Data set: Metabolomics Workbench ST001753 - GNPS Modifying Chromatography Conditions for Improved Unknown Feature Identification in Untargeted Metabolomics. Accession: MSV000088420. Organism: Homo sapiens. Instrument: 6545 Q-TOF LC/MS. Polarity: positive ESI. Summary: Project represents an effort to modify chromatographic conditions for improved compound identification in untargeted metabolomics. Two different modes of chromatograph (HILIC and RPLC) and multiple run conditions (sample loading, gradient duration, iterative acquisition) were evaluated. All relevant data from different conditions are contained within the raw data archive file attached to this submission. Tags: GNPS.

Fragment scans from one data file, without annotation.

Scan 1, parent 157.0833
m/z	norm. int.
42.0353	0.27
52.9481	0.98
53.9395	0.53
53.9597	0.03
57.9441	0.27
67.9357	0.54
68.9821	0.31
69.0192	0.09
72.9720	0.34
74.9314	0.43
83.9279	0.58
84.9370	0.16
87.9439	0.19
92.9643	0.18
94.9468	0.24
96.9349	1.00
97.0818	0.08
110.9614	0.24
120.9535	0.87
138.9491	0.59

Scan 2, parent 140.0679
m/z	norm. int.
53.9395	0.11
54.9468	1.00
55.0555	0.07
58.0180	0.04
80.9461	0.22
82.9307	0.07
83.9316	0.35
83.9718	0.04
95.9731	0.27
96.0779	0.55
121.9524	0.31
122.9450	0.05
140.0677	0.30

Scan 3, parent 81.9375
m/z	norm. int.
40.9867	0.31
54.0338	0.49
55.9346	0.29
65.0373	1.00
65.0759	0.04
67.0402	0.23

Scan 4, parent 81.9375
m/z	norm. int.
54.9365	0.58
65.0396	1.00

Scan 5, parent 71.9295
m/z	norm. int.
42.0340	0.36
44.0498	1.00
55.9341	0.27
55.9581	0.23
56.0497	0.18
57.0580	0.09
70.0621	0.07
71.9289	0.29

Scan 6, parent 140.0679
m/z	norm. int.
52.9995	0.08
54.9474	1.00
60.9850	0.05
70.9427	0.04
78.0350	0.03
79.9846	0.12
83.9322	0.69
85.9399	0.04
95.9727	0.16
96.0770	0.26
98.9351	0.14
121.9543	0.46
122.9469	0.13
140.0661	0.15

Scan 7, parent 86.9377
m/z	norm. int.
53.9365	0.10
56.9428	0.31
57.0577	0.52
69.9345	1.00
70.0734	0.05
70.9414	0.85
86.9354	0.21

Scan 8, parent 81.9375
m/z	norm. int.
40.9865	0.29
41.0389	0.71
67.0406	0.37
80.0555	1.00
80.0783	0.10
81.9347	0.34

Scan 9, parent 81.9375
m/z	norm. int.
53.9374	1.00

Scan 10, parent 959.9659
m/z	norm. int.
107.9648	0.10
845.7458	0.02
880.6564	0.08
959.9603	1.00

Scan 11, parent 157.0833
m/z	norm. int.
44.9920	0.22
52.0758	0.10
52.9484	0.56
53.9399	0.21
56.9407	0.23
83.9284	0.94
84.9283	0.12
86.0593	0.26
96.9385	0.78
98.9496	0.17
116.9751	1.00
117.0155	0.04
120.9542	0.24
122.9505	0.15
138.9530	0.67

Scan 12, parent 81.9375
m/z	norm. int.
42.0335	0.36
49.9453	0.53
54.0403	0.32
65.9649	0.45
65.9852	0.06
67.0415	1.00

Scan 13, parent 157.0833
m/z	norm. int.
51.9384	0.38
56.9414	0.53
72.9877	0.67
78.9814	0.13
83.9284	0.23
92.9654	0.80
96.9364	0.40
101.0803	0.11
120.9517	1.00
125.8864	0.26
138.9230	0.08
138.9509	0.30

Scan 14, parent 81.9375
m/z	norm. int.
55.9352	1.00
61.9996	0.46
65.0380	0.49
77.0353	0.33

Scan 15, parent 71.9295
m/z	norm. int.
42.0341	0.56
44.0502	1.00
44.1160	0.07
55.9349	0.43
55.9565	0.14
56.0499	0.07
56.0968	0.03
57.0564	0.22
70.0640	0.13
71.9295	0.36

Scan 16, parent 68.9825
m/z	norm. int.
41.0378	0.16
42.0338	1.00

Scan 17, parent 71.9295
m/z	norm. int.
40.0261	0.07
40.9872	0.07
42.0341	0.28
44.0500	1.00
55.0536	0.08
55.9351	0.13
56.0504	0.45
57.0574	0.55
70.0643	0.16
71.9303	0.39

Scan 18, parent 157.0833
m/z	norm. int.
44.9913	0.08
51.9405	0.68
52.9466	0.06
56.9418	0.15
56.9639	0.19
65.9428	0.10
68.9348	0.05
70.9428	0.26
71.0379	0.07
72.9360	0.10
72.9850	1.00
83.9307	0.36
92.9619	0.22
96.9368	0.66
97.9433	0.04
138.9482	0.40
142.0743	0.24

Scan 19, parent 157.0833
m/z	norm. int.
51.9385	0.21
52.9479	0.71
70.9428	0.16
83.9382	0.73
92.9630	0.15
96.9375	0.65
98.9474	0.29
108.9529	0.21
114.9517	0.18
116.9759	1.00
138.9498	0.81

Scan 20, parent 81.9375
m/z	norm. int.
51.9847	1.00
55.9313	0.10
56.0476	0.58
67.0428	0.23

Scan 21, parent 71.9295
m/z	norm. int.
42.0339	0.48
44.0503	1.00
55.0540	0.30
55.9357	0.55
56.0500	0.51
56.9638	0.10
57.0571	0.67
71.9300	0.67

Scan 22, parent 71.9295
m/z	norm. int.
42.0343	0.19
42.9974	0.04
44.0501	1.00
55.0546	0.07
55.9346	0.13
55.9563	0.17
56.0491	0.19
57.0568	0.15
70.0647	0.17
71.9294	0.15

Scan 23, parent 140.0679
m/z	norm. int.
51.9385	0.14
52.9985	0.06
54.9475	1.00
57.9354	0.18
67.9344	0.04
70.0604	0.03
74.9358	0.03
83.9292	0.22
95.0705	0.12
95.9724	0.30
96.0789	0.70
98.9628	0.14
112.0723	0.05
121.9533	0.33
123.0423	0.07
140.0670	0.20

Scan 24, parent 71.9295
m/z	norm. int.
42.0346	0.47
43.9510	0.05
44.0500	1.00
55.0540	0.13
55.9331	0.16
55.9571	0.05
56.0514	0.17
57.0586	0.20
70.0650	0.22
71.9288	0.29

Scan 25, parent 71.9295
m/z	norm. int.
42.0336	0.37
44.0499	1.00
44.3182	0.04
53.0398	0.07
55.0533	0.08
55.9348	0.25
55.9595	0.05
56.0497	0.14
57.0581	0.20
71.9298	0.63

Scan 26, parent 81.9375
m/z	norm. int.
49.9889	0.05
53.0398	1.00
53.0689	0.13
53.9375	0.60
81.9361	0.39

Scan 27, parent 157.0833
m/z	norm. int.
51.9408	0.23
52.9473	0.11
55.9345	0.06
67.9330	0.09
72.9857	0.60
78.9833	0.25
83.9289	0.06
84.9377	0.40
92.9666	0.08
96.9391	0.22
97.9409	0.04
114.9481	0.04
116.9764	0.42
120.9541	0.34
138.9496	1.00
139.0016	0.04
139.0866	0.40

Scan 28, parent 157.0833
m/z	norm. int.
51.9412	0.50
51.9578	0.06
52.9482	0.63
65.9400	0.14
68.9413	0.24
72.9864	0.64
83.9305	1.00
83.9425	0.73
83.9742	0.05
96.9388	0.56
112.1107	0.86
114.0736	0.59
126.9345	0.10
138.9496	0.48

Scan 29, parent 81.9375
m/z	norm. int.
40.9869	0.70
41.0376	0.34
49.9455	0.54
67.0410	1.00

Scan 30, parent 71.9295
m/z	norm. int.
40.1443	0.03
42.0339	0.46
44.0501	1.00
44.2232	0.03
55.9333	0.11
55.9555	0.06
56.0491	0.13
57.0570	0.32
70.0665	0.17
71.9295	0.44

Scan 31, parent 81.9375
m/z	norm. int.
40.9874	1.00
49.9866	0.07
53.9395	0.12
55.9350	0.41
55.9523	0.06
79.0525	0.03

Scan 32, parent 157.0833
m/z	norm. int.
52.9470	0.17
57.0701	0.72
63.0552	0.06
68.9762	0.12
69.0205	0.90
70.9399	0.19
72.9851	1.00
78.9814	0.09
83.9282	0.66
83.9686	0.03
84.0607	0.10
96.9387	0.97
138.9493	0.48

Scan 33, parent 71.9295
m/z	norm. int.
42.0341	0.45
44.0502	1.00
46.0645	0.07
55.0407	0.07
55.0542	0.19
55.9351	0.49
55.9551	0.08
56.0491	0.22
57.0562	0.21
70.0644	0.15
71.9294	0.23

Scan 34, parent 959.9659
m/z	norm. int.
83.4627	0.25
959.9534	1.00

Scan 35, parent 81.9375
m/z	norm. int.
40.9873	0.43
41.0385	0.52
49.9453	0.53
50.9915	1.00
51.0270	0.04
55.9341	0.45
80.0561	0.60

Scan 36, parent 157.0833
m/z	norm. int.
51.9409	0.14
52.9476	0.05
59.0057	0.21
68.9429	0.33
71.0487	0.28
72.9875	0.29
74.9316	0.07
79.9473	0.39
83.9298	1.00
83.9635	0.05
84.9375	0.16
94.9458	0.07
97.9396	0.10
116.9769	0.43
120.9542	0.34

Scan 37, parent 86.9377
m/z	norm. int.
42.9665	0.34
44.9924	0.46
55.9396	0.04
56.9427	0.18
57.0588	0.24
58.0666	0.21
58.9405	0.13
69.9332	1.00
70.9419	0.63

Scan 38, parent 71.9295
m/z	norm. int.
42.0342	1.00
43.0172	0.06
44.0133	0.04
44.0502	0.67
44.1581	0.04
55.9349	0.10
56.0499	0.14
57.0578	0.30
70.0637	0.08
71.9295	0.40

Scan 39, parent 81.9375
m/z	norm. int.
46.5095	1.00
46.5315	0.09
51.7289	0.50
53.0411	0.15
54.0954	0.04
55.9340	0.13
67.0422	0.22

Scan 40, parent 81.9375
m/z	norm. int.
40.9875	1.00
49.9452	0.49
52.0182	0.86
79.9392	0.27

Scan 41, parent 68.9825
m/z	norm. int.
40.4962	0.32
41.0382	1.00
42.0337	0.83
55.9346	0.50

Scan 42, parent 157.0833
m/z	norm. int.
51.9394	0.34
52.9474	0.50
53.9385	0.38
56.9416	0.85
70.9426	0.66
72.9894	0.14
78.9824	0.19
83.9308	1.00
83.9571	0.11
86.9474	0.17
92.9663	0.36
96.9387	0.70
128.9955	0.21
138.9499	0.58

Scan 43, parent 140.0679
m/z	norm. int.
49.9456	0.17
51.9395	0.04
52.9990	0.09
54.9474	1.00
55.9342	0.06
56.9421	0.09
57.9356	0.18
67.9344	0.30
70.9416	0.08
81.9363	0.14
83.0733	0.08
83.9294	0.91
95.9735	0.15
96.0778	0.65
98.9361	0.07
122.0585	0.14
122.9469	0.10
140.0647	0.04

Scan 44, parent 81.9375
m/z	norm. int.
66.9508	1.00
68.9502	0.25
79.9424	0.89

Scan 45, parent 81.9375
m/z	norm. int.
40.9873	0.75
55.9352	0.12
80.0573	1.00

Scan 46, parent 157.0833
m/z	norm. int.
51.9408	0.50
52.9480	1.00
56.9428	0.84
69.0199	0.37
83.9292	0.60
87.9410	0.33
92.9680	0.25
94.9627	0.18
96.9370	0.43
115.9599	0.15
138.9515	0.82
138.9867	0.04

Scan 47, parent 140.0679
m/z	norm. int.
53.0001	0.36
54.9474	1.00
57.9340	0.09
67.9348	0.13
80.9440	0.04
81.9352	0.05
83.9311	0.29
94.0281	0.12
94.9780	0.07
95.9727	0.08
96.0781	0.48
108.9618	0.10
121.9539	0.43
122.9477	0.08
140.0690	0.08

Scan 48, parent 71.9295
m/z	norm. int.
40.2532	0.06
42.0344	0.64
44.0506	1.00
44.4151	0.04
44.9965	0.09
55.9341	0.08
55.9579	0.24
56.0496	0.28
57.0561	0.18
71.9293	0.30

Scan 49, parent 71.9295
m/z	norm. int.
42.0339	0.39
44.0504	1.00
44.2262	0.05
55.9348	0.50
56.0496	0.26
56.4763	0.06
56.9625	0.09
57.0582	0.62
57.1658	0.04
70.0642	0.11
71.9285	0.33

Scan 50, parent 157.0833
m/z	norm. int.
43.0183	0.27
51.9410	0.07
52.9473	0.11
68.9422	0.08
70.9577	0.10
72.9869	0.09
81.0027	0.08
83.9313	0.32
87.9442	0.12
96.9386	0.19
98.9591	0.09
112.1130	0.10
116.9748	0.26
138.9497	1.00

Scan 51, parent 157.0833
m/z	norm. int.
52.9487	0.54
67.9353	0.39
70.9572	0.06
72.9374	0.64
72.9708	0.58
72.9847	0.22
83.0603	0.57
83.0857	0.03
83.9291	1.00
84.0678	0.24
84.9370	0.05
96.9361	0.45
120.9537	0.79
121.0025	0.05
122.9107	0.19
138.9516	0.58

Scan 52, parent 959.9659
m/z	norm. int.
168.7678	0.01
464.3927	0.32
887.5431	0.09
959.9669	1.00

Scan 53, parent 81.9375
m/z	norm. int.
49.9872	0.64
67.0401	0.13
67.9527	1.00
67.9773	0.04

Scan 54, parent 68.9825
m/z	norm. int.
41.0378	0.07
42.0343	1.00
62.4824	0.59

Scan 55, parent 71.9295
m/z	norm. int.
40.3193	0.06
42.0342	0.71
43.9520	0.16
44.0500	1.00
55.0548	0.59
55.9348	0.41
55.9579	0.23
56.0497	0.53
57.0573	0.58
70.0658	0.22
71.9293	0.56

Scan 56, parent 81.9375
m/z	norm. int.
54.0324	0.32
55.9343	1.00
62.9805	0.37

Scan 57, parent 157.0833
m/z	norm. int.
44.9919	0.53
51.9415	0.53
52.9482	0.58
53.9396	0.07
67.9366	0.47
68.9926	0.08
72.9867	0.57
83.9273	0.25
84.9368	0.44
94.9639	0.14
96.9369	0.94
99.0754	0.10
110.9641	0.26
113.0465	0.06
115.9623	0.19
116.9744	0.12
138.9492	0.83
138.9618	1.00

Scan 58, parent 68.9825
m/z	norm. int.
65.9654	1.00

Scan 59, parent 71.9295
m/z	norm. int.
41.0392	0.14
42.0350	0.49
44.0501	1.00
55.0547	0.40
57.0570	0.31
70.0634	0.08
71.9289	0.38

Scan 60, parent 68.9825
m/z	norm. int.
42.0350	1.00
42.0579	0.06
52.9405	0.67
52.9677	0.03
54.4967	0.72
54.5305	0.04
65.9655	0.22
